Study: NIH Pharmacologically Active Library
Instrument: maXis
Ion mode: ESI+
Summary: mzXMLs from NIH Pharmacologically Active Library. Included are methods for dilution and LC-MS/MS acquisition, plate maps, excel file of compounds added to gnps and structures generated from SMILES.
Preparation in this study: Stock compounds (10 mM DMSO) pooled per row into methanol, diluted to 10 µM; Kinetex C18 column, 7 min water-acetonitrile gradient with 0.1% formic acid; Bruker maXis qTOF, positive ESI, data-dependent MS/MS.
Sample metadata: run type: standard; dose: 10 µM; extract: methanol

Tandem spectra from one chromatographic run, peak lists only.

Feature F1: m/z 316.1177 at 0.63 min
No. ProductMz abundance
1 119.0833 388
2 120.0888 456
3 121.0571 456
4 133.0660 485
5 133.1028 369
6 134.0759 417
7 135.1150 349
8 154.0167 543
9 167.0408 475
10 180.0734 310
11 185.9295 407
12 214.9201 301
13 238.1199 475
14 243.0378 466
15 260.0567 999
16 260.3041 223
17 262.0668 330
18 273.0778 417

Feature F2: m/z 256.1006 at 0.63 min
No. ProductMz abundance
1 46.0642 269
2 110.0310 356
3 114.0868 123
4 134.0068 234
5 134.9530 280
6 135.0300 456
7 152.0552 999
8 153.0515 409
9 166.9945 245
10 169.9241 205
11 180.8086 99
12 183.9129 280
13 185.9159 251
14 186.9269 158
15 188.0579 105
16 213.9088 327
17 216.9353 216
18 234.9485 245

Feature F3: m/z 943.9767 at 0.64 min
No. ProductMz abundance
1 160.0388 43
2 238.2273 350
3 283.9253 213
4 498.2281 43
5 637.0820 205
6 669.2643 563
7 739.7386 145
8 806.7656 137
9 851.5870 563
10 884.4244 171
11 893.3733 324
12 932.5890 171
13 943.9860 999

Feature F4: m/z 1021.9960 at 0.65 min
No. ProductMz abundance
1 98.0593 284
2 101.0061 620
3 278.0665 263
4 375.2786 284
5 553.4098 263
6 622.1938 368
7 630.7476 379
8 677.9999 421
9 703.7384 484
10 747.6580 389
11 757.7055 410
12 853.9410 242
13 938.7565 368
14 943.9919 999
15 944.1002 284
16 944.9378 273
17 946.0093 315
18 950.7229 305

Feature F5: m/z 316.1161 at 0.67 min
No. ProductMz abundance
1 74.9537 382
2 90.0350 297
3 103.0527 390
4 107.0511 437
5 123.0050 359
6 128.9900 336
7 133.0981 312
8 141.0199 351
9 154.0196 328
10 162.9653 351
11 169.0067 500
12 233.0636 375
13 238.1166 367
14 260.0525 999
15 261.0687 359
16 262.0615 421
17 272.0815 320
18 286.0689 343

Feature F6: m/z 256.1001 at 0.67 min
No. ProductMz abundance
1 67.9745 100
2 89.9388 113
3 109.0663 122
4 110.0330 116
5 134.9576 152
6 135.0287 432
7 136.0331 140
8 136.9302 174
9 150.9091 107
10 152.0553 999
11 153.0365 225
12 153.0605 146
13 153.0784 158
14 165.0683 113
15 165.8902 116
16 166.9532 134
17 198.9349 91
18 234.9514 97

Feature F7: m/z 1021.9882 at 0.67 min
No. ProductMz abundance
1 166.9789 300
2 171.0596 243
3 242.9320 321
4 372.0234 200
5 453.0923 207
6 453.3719 257
7 528.3954 250
8 528.5098 300
9 577.6666 207
10 614.1913 243
11 645.9340 221
12 674.6711 293
13 768.1948 193
14 943.9403 228
15 944.0005 999
16 944.9952 778
17 945.0417 407
18 946.0333 235

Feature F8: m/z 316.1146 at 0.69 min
No. ProductMz abundance
1 107.0425 789
2 120.0909 368
3 125.9384 547
4 128.0018 358
5 134.9530 421
6 140.9916 526
7 154.0200 347
8 156.0204 999
9 169.0843 442
10 196.0678 368
11 197.0808 400
12 216.0419 494
13 253.1349 579
14 260.0541 999
15 262.0504 410
16 273.9033 599
17 300.0999 379
18 306.8647 379

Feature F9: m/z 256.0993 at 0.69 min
No. ProductMz abundance
1 68.0483 255
2 108.0832 163
3 110.0364 187
4 111.0311 259
5 118.9246 259
6 132.9052 183
7 134.0366 216
8 135.0266 759
9 135.9560 245
10 149.0225 187
11 152.0571 999
12 153.0429 408
13 167.9190 183
14 169.0998 178
15 188.8501 235
16 190.9814 183
17 200.9218 178
18 216.9204 197

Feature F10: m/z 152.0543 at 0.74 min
No. ProductMz abundance
1 107.0821 449
2 110.0331 438
3 134.9346 347
4 135.0248 999

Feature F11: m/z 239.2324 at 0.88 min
No. ProductMz abundance
1 127.0555 586
2 152.9503 999
3 153.0390 185
4 169.0507 250
5 186.9349 445
6 201.9218 402
7 213.1902 380
8 213.2192 163

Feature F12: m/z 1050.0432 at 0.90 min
No. ProductMz abundance
1 128.0693 361
2 129.0535 999
3 531.3365 285
4 564.7653 185
5 580.9191 151
6 653.9866 294
7 712.7106 311
8 750.0809 277
9 777.0519 227
10 830.2192 395
11 831.8086 201
12 839.3399 302
13 857.7715 285
14 910.7322 185
15 944.0013 294
16 944.0625 243
17 1005.9376 285
18 1007.0110 302

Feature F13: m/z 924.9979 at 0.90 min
No. ProductMz abundance
1 47.0187 41
2 247.9286 49
3 287.9976 46
4 342.9183 54
5 401.9516 46
6 453.9528 53
7 454.9326 60
8 525.9684 66
9 565.9598 96
10 566.9684 55
11 637.9557 42
12 677.9793 120
13 678.9698 52
14 789.9954 115
15 922.0082 999
16 922.1547 42
17 922.1757 52
18 923.0165 357

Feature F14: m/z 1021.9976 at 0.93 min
No. ProductMz abundance
1 101.9987 290
2 133.9767 318
3 480.7352 336
4 588.3113 299
5 604.7667 411
6 694.4703 392
7 779.9789 280
8 797.4301 570
9 880.1257 280
10 921.5586 486
11 944.0032 999
12 945.0074 280
13 945.0674 336
14 945.9841 364
15 948.9992 383
16 983.9581 280
17 1001.9333 345
18 1005.9443 299

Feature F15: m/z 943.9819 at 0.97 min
No. ProductMz abundance
1 90.9003 194
2 354.8397 185
3 381.3060 370
4 383.8677 185
5 424.8718 398
6 445.9691 287
7 490.8208 296
8 491.8488 176
9 505.7892 296
10 514.7408 213
11 571.7834 333
12 592.8100 333
13 620.7499 314
14 685.7440 370
15 707.7199 333
16 764.7291 268
17 771.8846 296
18 943.9917 999

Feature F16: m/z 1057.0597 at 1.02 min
No. ProductMz abundance
1 100.9981 355
2 114.1016 413
3 115.8731 442
4 136.0760 519
5 545.9293 375
6 564.9124 547
7 579.7208 336
8 620.8241 500
9 666.7331 355
10 714.1519 471
11 758.6589 307
12 786.9767 259
13 801.6345 442
14 801.9896 298
15 944.0220 999
16 944.9765 327
17 945.8559 279
18 1049.5817 346

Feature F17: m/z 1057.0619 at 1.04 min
No. ProductMz abundance
1 136.0729 999
2 137.0793 572
3 208.2180 364
4 258.9568 552
5 341.2019 427
6 497.2842 437
7 503.2764 354
8 503.8303 323
9 505.8830 416
10 523.8939 385
11 692.8402 416
12 719.7477 385
13 772.9576 416
14 879.9843 281
15 921.9939 281
16 944.0068 572
17 944.9863 458
18 945.0206 333

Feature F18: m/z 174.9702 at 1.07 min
No. ProductMz abundance
1 88.9918 597
2 90.9002 413
3 109.0975 54
4 113.9400 478
5 138.8842 391
6 138.9493 478
7 139.9418 348
8 147.0512 489
9 156.9593 434
10 157.9681 489
11 174.9704 999

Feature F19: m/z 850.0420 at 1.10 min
No. ProductMz abundance
1 371.0374 404
2 381.8073 372
3 414.3283 287
4 440.7844 393
5 450.0680 319
6 482.8059 287
7 523.9848 414
8 554.8243 361
9 563.4418 436
10 563.9380 319
11 660.6872 457
12 675.9693 319
13 676.0676 510
14 676.9322 298
15 789.9987 298
16 808.0005 999
17 808.6656 319
18 808.9774 393

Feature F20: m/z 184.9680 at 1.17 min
No. ProductMz abundance
1 97.9700 999
2 104.9567 532
3 113.9655 271
4 114.9557 434
5 115.9524 315
6 115.9674 467
7 116.9748 510
8 118.9420 391
9 118.9634 413
10 120.9475 500
11 126.9613 402
12 137.9943 500
13 139.8853 304
14 156.9742 445
15 169.0506 434
16 174.9683 402

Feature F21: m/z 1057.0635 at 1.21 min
No. ProductMz abundance
1 127.1318 150
2 132.8984 155
3 132.9879 140
4 136.0698 420
5 158.9604 255
6 259.9957 210
7 386.9467 195
8 441.9973 235
9 620.4274 180
10 625.7933 185
11 643.1852 155
12 653.9515 160
13 850.6111 150
14 858.3027 220
15 943.9846 999
16 945.0200 470
17 995.9544 225
18 1054.0034 150

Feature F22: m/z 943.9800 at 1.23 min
No. ProductMz abundance
1 107.9612 371
2 243.9413 590
3 269.8698 323
4 406.9112 333
5 573.8268 323
6 587.1292 247
7 595.0459 323
8 616.7491 409
9 638.7808 352
10 662.7815 304
11 688.7022 247
12 692.0545 276
13 725.1564 295
14 741.7263 276
15 776.6307 285
16 829.9501 285
17 942.0337 295
18 943.9882 999

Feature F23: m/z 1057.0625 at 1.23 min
No. ProductMz abundance
1 136.0727 999
2 137.0793 253
3 157.0090 265
4 165.9286 222
5 205.0450 247
6 484.8506 222
7 521.7593 173
8 531.7131 173
9 544.7253 191
10 816.2056 179
11 902.3666 234
12 944.0041 715
13 944.0997 185
14 944.9194 179
15 945.0018 265
16 945.8312 197
17 945.9644 197
18 1039.9762 210

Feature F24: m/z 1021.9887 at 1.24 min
No. ProductMz abundance
1 286.0083 325
2 319.8726 260
3 447.8581 382
4 482.8148 406
5 514.7000 211
6 560.8464 227
7 605.6677 195
8 617.6689 227
9 660.7078 300
10 753.4158 171
11 753.6780 325
12 790.9459 357
13 836.8626 154
14 845.4523 300
15 901.7808 244
16 944.0055 999
17 944.9781 300
18 946.0026 187

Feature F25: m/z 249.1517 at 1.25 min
No. ProductMz abundance
1 92.9268 445
2 103.0467 478
3 132.9397 554
4 136.0754 999
5 136.1673 195
6 164.9174 478
7 169.9732 532
8 242.0053 358

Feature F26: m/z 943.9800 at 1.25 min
No. ProductMz abundance
1 450.3719 480
2 462.8419 595
3 466.8413 519
4 507.5226 653
5 543.1282 692
6 570.1041 576
7 572.8209 615
8 587.1724 769
9 598.1522 692
10 648.8406 865
11 684.8055 538
12 692.3003 999
13 794.6276 634
14 802.6600 615
15 806.9174 653
16 840.6841 846
17 901.9923 595
18 922.0176 538

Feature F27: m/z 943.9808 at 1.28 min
No. ProductMz abundance
1 120.9867 310
2 353.9474 250
3 485.8717 220
4 510.1218 180
5 559.9034 200
6 631.7117 380
7 641.6960 390
8 647.6797 190
9 661.8024 170
10 677.6775 330
11 699.1142 170
12 706.7766 190
13 716.3920 310
14 795.5923 260
15 818.9876 190
16 819.5573 210
17 921.7872 380
18 943.9919 999

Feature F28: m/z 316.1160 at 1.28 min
No. ProductMz abundance
1 105.0361 428
2 121.0656 845
3 127.9994 417
4 128.0670 538
5 133.1140 626
6 134.0964 593
7 135.0770 538
8 135.1217 450
9 144.8797 538
10 157.0088 450
11 168.0814 483
12 197.0782 582
13 198.0794 428
14 208.0684 428
15 234.1643 472
16 260.0540 483
17 262.0479 516
18 316.1154 999

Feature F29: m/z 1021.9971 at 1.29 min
No. ProductMz abundance
1 514.7626 165
2 530.7216 391
3 585.7885 209
4 645.1494 209
5 670.6439 200
6 736.7953 174
7 921.8719 348
8 943.9883 999
9 944.1047 339
10 945.0284 226
11 946.0077 434
12 946.1362 452

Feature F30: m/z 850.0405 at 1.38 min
No. ProductMz abundance
1 155.9831 320
2 212.9171 246
3 428.8276 231
4 469.6713 358
5 515.7120 320
6 523.8984 224
7 523.9531 261
8 561.1529 239
9 563.9476 224
10 583.9600 231
11 594.1238 283
12 631.2172 239
13 632.6883 373
14 675.7314 253
15 675.9695 291
16 807.7725 283
17 808.0121 999
18 809.0002 209

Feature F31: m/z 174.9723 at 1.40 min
No. ProductMz abundance
1 106.0650 223
2 113.9380 280
3 120.9540 309
4 120.9591 381
5 121.0242 295
6 127.9366 431
7 129.0806 402
8 137.9220 216
9 138.9431 388
10 139.9467 338
11 156.9575 999
12 156.9746 331
13 157.9508 302

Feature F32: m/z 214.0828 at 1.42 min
No. ProductMz abundance
1 63.9816 269
2 100.9741 432
3 101.0061 262
4 104.9568 262
5 136.0694 999
6 171.0936 290
7 174.0718 234
8 174.9764 290
9 180.9210 354
10 185.9051 354
11 185.9404 404

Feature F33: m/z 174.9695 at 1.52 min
No. ProductMz abundance
1 85.0886 369
2 120.9495 999
3 138.9474 478
4 152.9969 510
5 156.9594 358

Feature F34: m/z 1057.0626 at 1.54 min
No. ProductMz abundance
1 69.0155 85
2 107.9342 195
3 136.0740 509
4 416.9372 210
5 634.6619 190
6 685.5764 155
7 735.9097 120
8 780.7902 120
9 803.5903 195
10 831.0967 245
11 929.1202 120
12 939.4689 135
13 943.9973 999
14 944.9485 360
15 944.9911 325
16 945.9161 90
17 946.0213 145
18 946.9288 105

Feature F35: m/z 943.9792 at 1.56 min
No. ProductMz abundance
1 133.9836 627
2 154.0896 901
3 435.3645 999
4 509.9019 744
5 542.7990 783
6 599.9597 607
7 620.8833 862
8 637.6643 823
9 664.3400 568
10 679.6899 803
11 683.2075 862
12 751.1881 940
13 789.9888 568
14 881.9512 627
15 883.4118 646
16 903.0421 646
17 908.5495 783
18 926.0533 588

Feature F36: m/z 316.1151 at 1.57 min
No. ProductMz abundance
1 100.9980 419
2 119.0809 612
3 133.0613 462
4 133.0842 709
5 143.9708 516
6 154.0117 440
7 162.9754 365
8 196.0761 580
9 197.0807 999
10 202.0321 537
11 203.0405 398
12 217.0259 430
13 219.0244 494
14 235.9530 526
15 262.0665 440
16 277.9124 387
17 288.0517 365
18 300.0861 473

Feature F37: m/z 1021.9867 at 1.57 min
No. ProductMz abundance
1 170.9711 652
2 537.3962 273
3 538.8969 284
4 542.6460 379
5 743.7168 368
6 745.0472 326
7 757.7596 358
8 761.6823 337
9 776.2090 379
10 819.6093 305
11 863.3303 421
12 902.0854 431
13 921.9694 494
14 943.8181 305
15 943.9299 778
16 944.0026 999
17 944.9820 421
18 985.9194 294

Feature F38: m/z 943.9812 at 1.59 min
No. ProductMz abundance
1 217.0788 178
2 249.1449 133
3 433.3694 143
4 506.7520 95
5 512.8549 105
6 573.8841 117
7 592.0444 117
8 604.0964 140
9 621.7369 124
10 645.6964 108
11 700.0259 114
12 716.3876 101
13 766.6456 108
14 807.4608 101
15 810.5178 101
16 849.8218 114
17 903.0426 130
18 943.9933 999

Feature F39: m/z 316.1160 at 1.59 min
No. ProductMz abundance
1 90.0294 362
2 107.0593 387
3 123.0845 322
4 126.0122 346
5 147.0851 354
6 157.0065 330
7 161.0767 379
8 164.1159 330
9 184.0830 354
10 195.1103 346
11 197.0669 338
12 231.0516 556
13 232.0650 395
14 260.0588 999
15 262.0537 362
16 270.8615 322
17 295.9047 330
18 300.0724 338

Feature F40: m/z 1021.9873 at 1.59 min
No. ProductMz abundance
1 480.2903 189
2 608.8118 279
3 618.4509 90
4 642.2365 270
5 669.1611 225
6 671.0159 153
7 746.8307 306
8 750.7467 207
9 757.5190 162
10 794.7234 189
11 829.5662 207
12 897.1487 225
13 930.4503 333
14 943.9103 216
15 943.9933 999
16 944.8951 243
17 944.9930 162
18 1004.9349 198

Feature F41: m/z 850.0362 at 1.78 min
No. ProductMz abundance
1 221.0759 285
2 388.9851 285
3 390.8638 196
4 439.8946 375
5 445.9182 303
6 451.9446 241
7 502.0222 357
8 523.9345 241
9 534.5070 187
10 541.2558 312
11 543.9310 214
12 563.9520 446
13 640.2664 170
14 670.0001 161
15 675.9718 285
16 722.8370 348
17 807.9984 999
18 809.0098 170

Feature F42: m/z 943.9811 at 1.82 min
No. ProductMz abundance
1 107.9590 411
2 280.9077 433
3 283.0099 355
4 507.4729 377
5 573.2780 355
6 602.7755 433
7 621.9396 278
8 654.6329 389
9 694.6270 289
10 732.1886 355
11 749.7263 255
12 759.5901 366
13 793.1746 400
14 803.6127 255
15 840.4412 244
16 844.9769 455
17 902.0249 355
18 943.9835 999

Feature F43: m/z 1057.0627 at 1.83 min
No. ProductMz abundance
1 94.9406 211
2 96.9761 104
3 136.0728 392
4 137.0705 169
5 139.0061 169
6 709.7907 115
7 789.9714 123
8 869.5928 111
9 884.5059 142
10 943.9909 999
11 944.0764 181
12 944.6786 127
13 944.9725 127
14 945.0193 73
15 945.9594 104
16 946.0506 119
17 1021.9656 192
18 1031.9607 119

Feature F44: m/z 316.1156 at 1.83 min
No. ProductMz abundance
1 103.9618 366
2 105.0687 374
3 107.0880 309
4 126.0047 374
5 137.9591 406
6 154.0179 601
7 167.0328 479
8 197.0636 398
9 215.0467 317
10 221.0792 349
11 245.0397 292
12 260.0582 999
13 286.0618 276
14 291.9120 349
15 300.0927 341
16 301.0934 300
17 302.0890 406
18 316.1162 325

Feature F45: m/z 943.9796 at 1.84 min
No. ProductMz abundance
1 133.9801 999
2 134.9969 890
3 136.0721 654
4 147.0030 817
5 149.1830 545
6 395.4697 418
7 450.3721 763
8 451.5006 400
9 466.8372 363
10 467.2115 926
11 499.0968 817
12 584.6962 654
13 595.8668 727
14 607.8691 981
15 633.9606 418
16 648.6838 454
17 716.7072 545
18 719.9186 763

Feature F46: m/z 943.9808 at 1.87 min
No. ProductMz abundance
1 181.0871 342
2 356.8486 361
3 395.9967 438
4 396.0284 171
5 444.8351 257
6 482.8109 285
7 508.0031 466
8 529.2244 323
9 601.7559 352
10 616.7201 200
11 683.9941 390
12 717.1182 285
13 902.0088 209
14 902.0745 276
15 903.1628 314
16 927.6663 152
17 928.8367 285
18 943.9819 999

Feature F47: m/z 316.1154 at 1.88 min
No. ProductMz abundance
1 121.0658 296
2 123.0780 333
3 127.0152 296
4 135.1219 333
5 154.0167 562
6 167.0205 370
7 171.0051 326
8 177.0202 296
9 191.7967 340
10 198.0658 303
11 198.0882 326
12 216.9294 488
13 217.0262 363
14 242.8857 377
15 260.0550 999
16 296.9227 311
17 300.0967 340
18 303.1040 303

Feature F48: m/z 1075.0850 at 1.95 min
No. ProductMz abundance
1 133.9835 223
2 154.0401 230
3 154.0925 644
4 157.0777 999
5 159.0958 335
6 286.2606 223
7 323.1772 348
8 324.8934 151
9 369.2527 270
10 626.0915 243
11 641.7719 145
12 681.2888 394
13 799.5837 302
14 831.6763 302
15 836.6892 250
16 980.9628 125

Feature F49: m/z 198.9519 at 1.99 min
No. ProductMz abundance
1 116.9404 384
2 122.9455 395
3 138.9490 560
4 138.9641 999
5 145.0716 395
6 156.9606 417
7 168.0301 527
8 170.0460 505
9 175.9730 406
10 194.9908 560

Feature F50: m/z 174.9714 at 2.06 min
No. ProductMz abundance
1 56.9559 42
2 66.9445 201
3 106.9625 529
4 120.9506 369
5 122.9498 277
6 128.9651 428
7 138.9516 999
8 140.9561 571
9 154.8961 336
10 156.9615 319
11 157.9656 294

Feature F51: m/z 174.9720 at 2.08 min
No. ProductMz abundance
1 91.0388 522
2 106.9872 488
3 120.9504 588
4 138.9506 999
5 158.9653 289

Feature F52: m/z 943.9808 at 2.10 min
No. ProductMz abundance
1 156.9815 339
2 158.9649 311
3 246.0660 405
4 279.8714 537
5 513.4318 358
6 520.8412 349
7 587.9058 320
8 641.6059 519
9 651.5967 254
10 657.9529 189
11 714.7527 330
12 789.0381 396
13 819.0738 519
14 901.9958 339
15 922.0178 207
16 926.3199 254
17 938.9814 339
18 943.9937 999

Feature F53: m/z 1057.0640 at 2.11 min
No. ProductMz abundance
1 114.0994 303
2 136.0729 701
3 267.0163 190
4 272.8699 184
5 533.5826 178
6 739.6514 226
7 843.2370 208
8 889.2368 244
9 899.5585 190
10 929.3331 256
11 929.9642 244
12 942.4856 184
13 943.9911 999
14 944.0787 238
15 944.3013 220
16 944.9399 196
17 944.9921 452
18 946.0759 208

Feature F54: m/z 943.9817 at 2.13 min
No. ProductMz abundance
1 97.0311 346
2 107.9674 330
3 364.8030 362
4 372.9453 220
5 373.0222 378
6 610.7875 212
7 612.7271 275
8 663.6272 456
9 681.7206 268
10 683.8165 275
11 716.5632 315
12 721.1634 220
13 751.9523 354
14 772.5314 362
15 808.5808 220
16 899.9407 220
17 922.0118 244
18 943.9908 999

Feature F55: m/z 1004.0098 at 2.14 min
No. ProductMz abundance
1 365.9825 233
2 575.7307 43
3 609.1112 241
4 633.9756 155
5 720.7091 129
6 870.2394 43
7 901.9661 310
8 921.9756 267
9 943.9586 319
10 944.0089 999
11 944.9988 164
12 968.3184 207

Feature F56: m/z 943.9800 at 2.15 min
No. ProductMz abundance
1 199.0472 260
2 226.9510 300
3 282.9968 422
4 360.8487 276
5 451.4709 398
6 504.8404 203
7 529.7322 309
8 541.9786 341
9 549.7679 179
10 619.4410 284
11 660.9738 341
12 677.9850 349
13 709.6164 227
14 710.8046 325
15 781.1690 268
16 822.7693 227
17 902.0258 211
18 943.9839 999

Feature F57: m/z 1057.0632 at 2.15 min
No. ProductMz abundance
1 132.1056 182
2 136.0718 484
3 137.0723 139
4 459.7593 178
5 550.7531 174
6 618.8517 210
7 671.1910 151
8 688.9946 119
9 731.3440 210
10 784.1425 143
11 817.0643 127
12 881.9158 127
13 940.4459 135
14 943.9930 999
15 944.9689 226
16 945.0023 139
17 946.3699 166
18 1039.9824 151

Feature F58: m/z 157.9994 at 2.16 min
No. ProductMz abundance
1 101.0080 387
2 115.9738 449
3 117.0588 377
4 122.9542 479
5 125.9652 255
6 136.9698 999
7 155.1205 51

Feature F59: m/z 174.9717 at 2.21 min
No. ProductMz abundance
1 106.9871 489
2 110.0578 500
3 112.0695 109
4 114.9534 489
5 116.9746 500
6 138.9567 510
7 156.9595 423
8 174.9684 999

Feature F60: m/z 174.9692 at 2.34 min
No. ProductMz abundance
1 80.0771 274
2 106.9956 327
3 114.0889 292
4 138.9507 999
5 156.9639 398
6 157.0789 97

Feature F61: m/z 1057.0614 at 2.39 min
No. ProductMz abundance
1 107.9653 201
2 114.1036 173
3 129.8618 164
4 136.0714 695
5 475.3215 152
6 481.2501 189
7 551.0612 152
8 630.8920 148
9 677.9733 169
10 793.8535 144
11 816.1654 152
12 869.3821 160
13 878.2664 152
14 943.9883 999
15 944.9485 218
16 945.0089 173
17 945.9890 127
18 1021.9344 156

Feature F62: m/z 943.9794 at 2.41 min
No. ProductMz abundance
1 135.0200 490
2 323.2167 144
3 349.2786 230
4 442.9516 327
5 458.8042 250
6 461.4470 538
7 482.3686 298
8 532.1261 355
9 540.0480 154
10 697.7629 221
11 742.6804 202
12 790.0056 259
13 839.9283 183
14 843.4623 442
15 882.1580 230
16 901.9778 413
17 941.8990 394
18 943.9900 999

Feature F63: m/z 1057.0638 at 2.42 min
No. ProductMz abundance
1 101.9544 117
2 136.0723 706
3 137.0746 148
4 154.0847 138
5 243.9413 131
6 638.7101 131
7 680.0792 120
8 746.8629 155
9 849.4849 155
10 891.9512 169
11 941.0134 127
12 943.9788 999
13 944.1789 127
14 944.3134 205
15 944.9230 180
16 944.9819 395
17 946.9821 155
18 1007.9968 155

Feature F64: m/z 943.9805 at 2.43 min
No. ProductMz abundance
1 107.9654 198
2 246.0194 247
3 301.0318 214
4 331.1664 154
5 365.2140 148
6 422.0458 258
7 422.2257 209
8 424.4700 247
9 451.4671 236
10 534.2729 373
11 566.0012 192
12 619.2682 176
13 625.6990 159
14 645.8333 165
15 756.6376 181
16 771.2933 170
17 807.9929 198
18 943.9871 999

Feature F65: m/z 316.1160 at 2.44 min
No. ProductMz abundance
1 107.0553 250
2 123.0824 216
3 129.0715 250
4 135.1104 244
5 147.0731 255
6 154.0157 278
7 156.0106 205
8 160.9946 172
9 163.1155 294
10 168.0817 200
11 169.0818 255
12 190.0365 183
13 196.0819 194
14 197.0809 233
15 210.8717 200
16 259.0371 261
17 260.0558 999
18 263.0440 200

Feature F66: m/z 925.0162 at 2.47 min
No. ProductMz abundance
1 565.9520 57
2 677.9664 91
3 678.9799 42
4 789.9833 107
5 790.9906 46
6 922.0091 999
7 923.0111 400

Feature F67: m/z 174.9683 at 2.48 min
No. ProductMz abundance
1 106.9955 380
2 120.9453 400
3 134.9415 447
4 138.9486 323
5 138.9664 380
6 139.9442 304
7 139.9631 342
8 156.9575 999
9 158.9604 342

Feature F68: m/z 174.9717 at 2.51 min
No. ProductMz abundance
1 92.9076 414
2 114.0928 414
3 120.9541 414
4 124.9754 478
5 129.0693 351
6 130.0661 999
7 131.9753 170
8 138.9427 468
9 139.9537 372
10 144.8176 244
11 156.9418 96
12 156.9592 510
13 158.9529 330
14 170.0564 691

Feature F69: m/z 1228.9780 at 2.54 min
No. ProductMz abundance
1 133.9837 344
2 246.8632 555
3 336.8484 999
4 351.0334 466
5 509.3994 233
6 697.8848 333
7 818.7218 333
8 874.5497 411
9 888.1996 411
10 926.9513 266
11 928.5094 322
12 934.5539 544
13 960.9014 389
14 965.0026 266
15 1011.9265 289
16 1092.7180 255
17 1110.5085 289
18 1228.9651 699

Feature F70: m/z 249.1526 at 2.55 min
No. ProductMz abundance
1 58.8919 276
2 73.9216 418
3 119.0788 276
4 130.0593 78
5 136.0726 999
6 158.0633 361
7 165.0760 78
8 190.0063 234
9 192.2103 262
10 196.9132 220
11 198.1105 354
12 216.9146 276

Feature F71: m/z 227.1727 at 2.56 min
No. ProductMz abundance
1 96.0826 250
2 97.0606 284
3 101.9525 312
4 113.9720 255
5 114.0923 999
6 116.9770 290
7 120.9497 244
8 140.9774 199
9 145.8999 148
10 171.0961 233
11 172.9104 204
12 202.9527 182
13 210.9786 278

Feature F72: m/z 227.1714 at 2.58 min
No. ProductMz abundance
1 65.0254 165
2 94.8651 133
3 96.0787 162
4 97.0645 144
5 100.9400 144
6 108.9520 169
7 114.0925 999
8 114.9536 83
9 115.0916 165
10 120.9519 234
11 126.8402 54
12 138.9645 147
13 165.9851 205
14 173.9037 129
15 185.9294 101

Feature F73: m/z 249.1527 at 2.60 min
No. ProductMz abundance
1 57.0536 237
2 58.9866 56
3 83.9432 121
4 88.1059 218
5 110.0518 144
6 118.9724 260
7 120.0560 270
8 130.0652 344
9 136.0721 999
10 137.9616 186
11 146.0538 112
12 151.0706 158
13 154.0774 205
14 159.0699 386
15 174.0560 163
16 175.0500 195
17 190.0803 177

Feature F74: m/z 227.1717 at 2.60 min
No. ProductMz abundance
1 73.0854 129
2 91.9164 90
3 97.9675 107
4 105.9317 61
5 113.0199 90
6 114.0059 94
7 114.0905 999
8 116.0939 70
9 122.9697 85
10 138.9615 131
11 142.0714 112
12 153.8502 88
13 156.9741 103
14 166.9558 90
15 170.9608 136
16 199.8709 75
